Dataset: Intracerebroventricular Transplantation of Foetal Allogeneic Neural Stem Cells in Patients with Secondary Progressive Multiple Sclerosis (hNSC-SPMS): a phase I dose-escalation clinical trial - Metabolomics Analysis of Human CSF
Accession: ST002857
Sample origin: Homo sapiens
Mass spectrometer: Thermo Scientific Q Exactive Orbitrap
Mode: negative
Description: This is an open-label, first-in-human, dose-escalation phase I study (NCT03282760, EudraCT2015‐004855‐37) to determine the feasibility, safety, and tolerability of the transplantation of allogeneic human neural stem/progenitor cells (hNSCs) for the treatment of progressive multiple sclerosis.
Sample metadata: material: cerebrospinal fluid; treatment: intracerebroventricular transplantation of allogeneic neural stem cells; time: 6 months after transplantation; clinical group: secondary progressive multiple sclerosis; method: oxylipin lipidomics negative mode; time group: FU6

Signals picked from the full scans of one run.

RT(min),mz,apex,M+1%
3.85,384.9905,8.4e4,25
3.85,137.0265,7.4e4,-
3.85,384.9501,6.2e4,-
3.85,382.9493,4.8e4,-
3.85,387.9886,4.6e4,-
3.85,495.2638,4.6e4,-
3.85,323.1843,4.4e4,-
3.85,289.0591,4.4e4,-
3.85,381.9504,4.3e4,-
3.85,277.0336,3.5e4,-
3.85,378.9514,3.4e4,-
3.85,383.9505,2.8e4,-
3.85,157.1225,2.5e4,-
3.85,213.0253,2.3e4,-
3.86,333.1382,3.1e5,18
3.86,201.1491,4.3e4,-
3.86,243.0180,3.4e4,-
3.86,380.9493,2.8e4,-
3.86,316.0571,2.9e5,-
3.86,317.0544,2.0e5,-
3.86,351.0347,8.9e4,24
3.86,267.1241,6.4e4,-
3.86,226.9868,2.2e4,-
3.87,429.9878,2.6e4,-
3.87,253.1811,2.4e4,-
3.87,405.0896,2.3e4,-
3.87,401.9928,1.9e4,-
3.88,448.0646,6.5e4,-
3.88,273.1711,5.2e4,-
3.88,449.0619,4.4e4,-
3.88,501.0519,4.0e4,41
3.88,439.1529,3.4e4,-
3.88,433.0123,2.9e4,-
3.88,585.2865,2.2e4,-
3.88,387.2867,1.8e5,22
3.88,197.1541,3.6e4,-
3.88,573.3652,2.3e4,-
3.88,277.1810,2.1e4,-
3.89,241.1445,9.4e4,16
3.89,386.2917,4.6e4,-
3.90,375.0247,3.3e5,26
3.90,357.0142,3.0e5,25
3.90,431.1842,2.9e5,21
3.90,285.1345,9.5e4,-
3.90,421.1569,3.6e4,-
3.90,411.0012,2.6e4,-
3.90,211.0607,7.5e4,-
3.90,311.0631,5.2e4,-
3.90,393.1052,2.4e4,-
3.91,238.6716,2.3e4,-
3.91,271.0133,2.2e4,-
3.91,365.0348,3.3e5,21
3.91,302.0050,2.2e5,-
3.91,427.0328,1.5e5,29
3.91,303.0026,1.4e5,-
3.91,368.9934,9.2e4,14
3.91,437.0616,9.1e4,36
3.91,223.3759,6.7e4,-
3.91,228.9659,6.2e4,-
3.91,481.0880,4.6e4,-
3.91,225.1494,2.9e4,-
3.91,444.9959,2.6e4,-
3.91,343.0529,2.6e4,-
3.91,347.0114,2.1e4,-
3.91,214.1528,2.0e4,-
3.92,150.9878,1.4e5,-
3.92,150.0081,1.2e5,-
3.92,375.0605,9.7e4,16
3.92,235.0074,4.7e4,-
3.92,371.8131,4.5e4,-
3.92,249.1493,4.1e4,-
3.92,429.0476,4.0e4,-
3.92,211.0459,3.6e4,-
3.92,222.6834,2.5e4,-
3.92,477.9649,2.3e4,-
3.92,355.0350,2.3e4,-
3.92,355.0060,2.0e4,-
3.92,304.0019,1.9e4,-
3.93,479.1086,9.5e4,36
3.93,283.1554,4.0e4,-
3.93,417.0719,2.5e4,-
3.93,341.1795,2.3e4,-
3.93,431.0329,2.9e5,31
3.93,447.0645,1.8e5,-
3.93,282.9950,1.2e5,-
3.93,224.0323,1.2e5,-
3.93,435.0823,1.0e5,29
3.93,303.0197,3.8e4,-
3.93,283.9940,2.4e4,-
3.94,335.0034,8.0e4,24
3.94,302.0224,7.8e4,-
3.94,229.1442,6.8e4,-
3.94,436.9704,6.7e4,-
3.94,311.1864,2.9e4,-
3.94,450.0438,2.6e4,-
3.94,564.9953,2.3e4,-
3.95,527.0208,2.2e5,40
3.95,271.1917,1.1e5,19
3.95,266.1037,9.1e4,-
3.95,562.9974,3.3e4,-
3.95,204.9400,2.8e4,-
3.95,573.0271,2.4e4,-
3.95,507.2237,1.9e5,28
3.95,320.1902,5.0e4,-
3.95,391.2705,4.3e4,-
3.95,529.2058,3.4e4,-
3.97,291.0161,1.5e5,-
3.97,233.0281,1.0e5,-
3.97,421.0303,6.5e4,26
3.97,307.1906,5.6e4,15
3.97,358.9935,3.2e4,-
3.98,269.2124,1.6e5,-
3.98,285.2073,2.8e5,16
3.98,249.9782,6.9e4,-
3.98,317.1067,2.5e4,-
3.99,284.9744,3.6e4,-
4.01,447.3116,7.5e4,-
4.02,300.0256,3.4e5,-
4.02,687.3181,1.2e5,47
4.02,345.0684,1.0e5,-
4.02,367.0143,5.4e4,-
4.02,501.0518,4.8e4,-
4.02,257.2125,4.8e4,-
4.02,108.0442,3.9e4,-
4.02,511.0800,2.5e4,-
4.02,335.1174,2.2e4,-
4.02,312.4968,3.0e5,-
4.02,297.5816,2.9e5,22
4.02,301.0233,2.4e5,-
4.02,558.0172,2.1e5,43
4.02,239.0231,1.2e5,-
4.02,313.4946,9.5e4,-
4.02,223.3758,6.5e4,-
4.02,314.4897,5.5e4,-
4.02,458.9687,5.1e4,-
4.02,277.1444,4.8e4,-
4.02,353.0494,4.0e4,-
4.02,403.1105,3.8e4,-
4.02,343.0527,3.5e4,-
4.02,311.2231,3.4e4,-
4.02,395.0043,3.2e4,-
4.03,301.0408,3.1e5,15
4.03,316.0576,2.4e5,-
4.03,296.5182,1.8e5,-
4.03,680.0758,1.7e5,58
4.03,381.0536,1.6e5,-
4.03,317.0545,1.6e5,24
4.03,133.0678,1.4e5,12
4.03,413.0031,1.4e5,22
4.03,240.0636,1.2e5,-
4.03,138.0260,9.7e4,-
4.03,159.0085,9.3e4,-
4.03,416.0018,9.2e4,32
4.03,281.0153,5.7e4,-
4.03,403.0485,5.3e4,-
4.03,383.0510,4.5e4,-
4.03,153.0578,4.4e4,-
4.03,456.9683,3.9e4,-
4.03,595.1209,3.6e4,-
4.03,151.0785,3.2e4,-
4.03,433.0123,3.2e4,-
4.03,163.0867,3.2e4,-
4.03,102.9315,3.1e4,-
4.03,455.9693,3.0e4,-
4.03,493.0694,2.9e4,-
4.03,459.0020,2.8e4,-
4.03,283.1378,2.7e4,-
4.03,296.5103,1.9e5,-
4.03,451.0228,9.0e4,-
4.03,435.2961,8.6e4,-
4.03,382.0535,6.9e4,-
4.03,264.9835,4.6e4,-
4.03,429.0477,2.7e4,-
4.03,241.1193,2.6e4,-
4.03,452.9709,2.6e4,-
4.03,431.3164,2.4e4,-
4.03,298.5028,2.4e4,-
4.03,185.0423,2.3e4,-
4.04,224.0315,2.2e5,-
4.04,164.0820,4.7e4,-
4.04,455.9854,2.8e4,-
4.04,525.0413,2.7e4,-
4.04,457.9689,2.5e4,-
4.04,158.0813,2.3e4,-
4.04,127.0373,2.1e4,-
4.04,482.9911,2.1e4,-
4.04,458.0011,1.0e5,-
4.04,579.9993,2.6e4,-
4.04,238.6720,2.6e4,-
4.06,437.2908,3.6e4,-
4.06,167.0817,3.3e4,-
4.06,551.1480,3.1e4,-
4.06,447.9724,2.7e4,-
4.06,495.0490,2.9e5,40
4.06,449.0434,1.7e5,42
4.06,485.0200,4.7e4,-
4.06,166.0864,4.0e4,-
4.06,259.1188,3.3e4,-
4.06,158.8922,3.1e4,-
4.06,571.1119,2.9e4,-
4.06,137.0345,2.2e4,-
4.06,179.0818,2.0e4,-
4.07,393.1047,4.1e4,-
4.07,385.0816,3.2e4,-
4.07,127.0389,2.8e4,-
4.07,183.0768,2.7e4,-
4.07,541.0365,2.5e4,-
4.07,215.0535,2.0e4,-
4.09,287.2227,2.7e4,-
4.10,388.1558,1.9e5,23
4.10,277.1810,9.1e4,21
4.10,315.1812,5.1e4,-
4.10,371.2442,5.0e4,-
4.10,303.9888,4.2e4,-
4.10,425.0536,1.3e5,36
4.10,569.1716,1.1e5,25
4.10,209.0123,9.0e4,-
4.10,215.1649,8.8e4,-
4.10,239.1650,2.6e4,-
4.10,204.9399,2.4e4,-
4.10,130.9825,2.1e4,-
4.11,301.0233,3.0e5,-
4.11,419.0510,1.4e5,29
4.11,367.0141,4.3e4,-
4.11,309.2073,3.6e4,-
4.11,365.0348,2.3e4,-
4.11,302.0055,2.0e4,-
4.12,431.0329,2.5e5,36
4.12,285.2073,1.7e5,17
4.12,747.3760,1.0e5,46
4.12,315.0217,7.4e4,-
4.12,247.1702,5.9e4,-
4.12,307.1894,3.0e4,-
4.12,161.8932,2.5e4,-
4.12,132.0556,2.3e4,-
4.12,391.2856,9.6e4,24
4.12,329.0736,4.8e4,-
4.12,525.0414,4.5e4,43
4.12,317.1064,2.2e4,-
4.12,434.9912,2.0e4,-
4.13,229.1806,4.0e4,-
4.13,343.1703,2.7e4,-
4.13,447.3117,2.4e4,-
4.14,431.3180,5.3e4,28
4.14,477.3232,2.6e4,-
4.14,124.0392,2.1e4,-
4.15,475.3067,2.1e5,35
4.15,497.2889,1.2e5,34
4.15,393.1512,6.4e4,-
4.15,249.9782,5.1e4,-
4.15,465.2775,5.0e4,-
4.15,315.1345,3.5e4,-
4.15,405.1066,2.7e4,-
4.15,387.1341,2.7e4,-
4.15,487.2600,2.6e4,-
4.15,283.2283,2.4e4,-
4.15,277.1446,7.8e4,-
4.15,311.0632,4.6e4,-
4.17,375.1461,1.6e5,17
4.17,199.1697,1.0e5,13
4.17,365.1172,4.4e4,-
4.17,499.0723,2.8e4,-
4.17,557.0859,7.1e4,43
4.17,387.2392,6.8e4,18
4.17,350.9700,4.3e4,-
4.17,434.9626,3.5e4,-
4.17,507.0288,3.1e4,-
4.17,376.0247,2.5e4,-
4.17,380.9964,2.1e4,-
4.17,551.0867,2.1e4,-
4.18,444.9915,2.9e5,30
4.18,503.0310,2.8e5,38
4.18,513.0595,2.7e5,35
4.18,423.0097,1.7e5,26
4.18,304.9645,1.7e5,-
4.18,232.9245,7.6e4,-
4.18,495.0491,6.9e4,36
4.18,627.0371,5.4e4,56
4.18,512.9785,4.9e4,-
4.18,347.0115,3.4e4,-
4.18,284.9745,3.4e4,-
4.18,305.9636,3.2e4,-
4.18,274.9722,3.1e4,-
4.18,530.0500,2.7e4,-
4.18,313.1817,2.1e4,-
4.18,581.0481,2.0e4,-
4.19,507.2237,7.5e4,26
4.19,389.2551,2.0e4,-
4.20,271.2281,1.2e5,22
4.21,385.3075,2.5e4,-
4.21,333.1365,2.1e5,20
4.21,795.3761,2.7e4,60
4.21,292.9954,2.5e4,-
4.22,301.0233,3.2e5,-
4.22,435.0822,7.2e4,30
4.22,323.1067,4.4e4,-
4.22,302.0224,3.9e4,-
4.23,425.0536,2.0e5,36
4.23,226.9867,6.1e4,-
4.23,222.6788,6.0e4,-
4.23,233.0281,5.2e4,-
4.23,367.0141,4.2e4,-
4.23,479.1082,4.0e4,28
4.23,349.0554,1.0e5,27
4.23,223.3753,8.3e4,-
4.23,283.0860,6.8e4,-
4.23,365.1406,6.8e4,24
4.23,291.0162,6.6e4,-
4.23,222.6836,5.4e4,-
4.23,381.0537,2.2e4,-
4.23,439.0534,2.2e4,-
4.23,429.0468,2.1e4,-
4.24,451.2294,4.0e4,-
4.24,319.1226,2.2e4,-
4.24,355.1117,2.0e4,-
4.24,202.9391,2.0e4,-
4.24,383.2417,1.9e5,17
4.24,343.1702,5.8e4,27
4.24,373.2131,2.8e4,-
4.24,351.2309,2.0e4,-
4.25,269.1511,2.5e4,-
4.26,559.3854,7.6e4,38
4.26,313.2386,7.5e4,20
4.26,284.9745,6.5e4,-
4.27,445.0850,3.2e5,33
4.27,499.0725,2.2e5,36
4.27,509.1008,1.8e5,35
4.27,298.1566,1.8e5,10
4.27,463.0958,1.4e5,36
4.27,553.1273,5.8e4,36
4.27,503.0671,2.3e4,-
4.27,433.1409,2.0e4,-
4.28,375.0247,1.2e5,28
4.28,409.0222,7.7e4,26
4.28,377.0395,4.0e4,-
4.28,441.0330,4.0e4,-
4.29,527.0208,2.8e5,43
4.29,297.2437,2.8e5,17
4.29,436.9706,8.0e4,37
4.29,573.0265,6.3e4,50
4.29,562.9976,3.7e4,43
4.29,595.0085,2.5e4,57
4.29,365.2312,2.4e4,-
4.29,171.1382,2.4e4,-
4.30,167.0193,2.1e5,-
4.30,311.2231,1.7e5,18
4.30,333.2047,2.9e4,-
4.30,391.2705,2.3e4,-
4.30,168.0189,2.2e4,-
4.30,499.0206,2.2e4,-
4.30,277.1843,8.1e4,-
4.30,485.0202,5.6e4,44
4.30,299.2230,4.1e4,-
4.30,195.0144,2.8e4,-
4.30,379.1437,2.1e4,-
4.31,282.9950,9.1e4,-
4.31,223.3761,6.9e4,-
4.31,307.0473,4.7e4,-
4.31,365.0348,3.9e4,-
4.31,222.6837,3.1e4,-
4.31,239.4454,2.1e4,-
4.32,433.0121,3.3e4,-
4.32,479.0175,2.8e4,-
4.33,312.5058,7.4e4,-
4.33,300.0257,3.2e5,-
4.33,301.0233,2.2e5,-
4.33,627.1647,1.6e5,55
4.33,150.9878,1.3e5,-
4.33,425.0537,9.0e4,33
4.33,415.3182,7.9e4,31
4.33,519.1034,6.2e4,-
4.33,558.0175,5.3e4,-
4.33,363.0769,3.7e4,-
4.33,525.0415,3.4e4,-
4.33,472.3395,2.9e4,-
4.33,415.0037,2.8e4,-
4.33,479.1084,2.5e4,-
4.33,353.0487,2.5e4,-
4.33,389.0950,2.2e4,-
4.33,416.0022,2.1e4,-
4.33,267.0725,2.1e4,-
4.34,317.0715,1.8e5,-
4.34,312.4981,1.0e5,-
4.34,387.0972,9.8e4,-
4.34,269.0341,9.1e4,-
4.34,242.0379,7.2e4,-
4.34,381.0536,6.7e4,39
4.34,243.0356,5.6e4,-
4.34,403.1106,5.4e4,-
4.34,292.9952,3.3e4,-
4.34,413.0034,3.0e4,-
4.34,458.0013,3.0e4,-
4.34,313.4960,2.7e4,-
4.34,295.2283,2.0e4,-
4.35,463.0594,1.2e5,35
4.35,313.6567,9.8e4,-
4.35,459.0072,5.3e4,-
4.35,437.0250,3.6e4,-
4.35,318.9803,3.1e4,-
4.35,527.0754,2.5e4,-
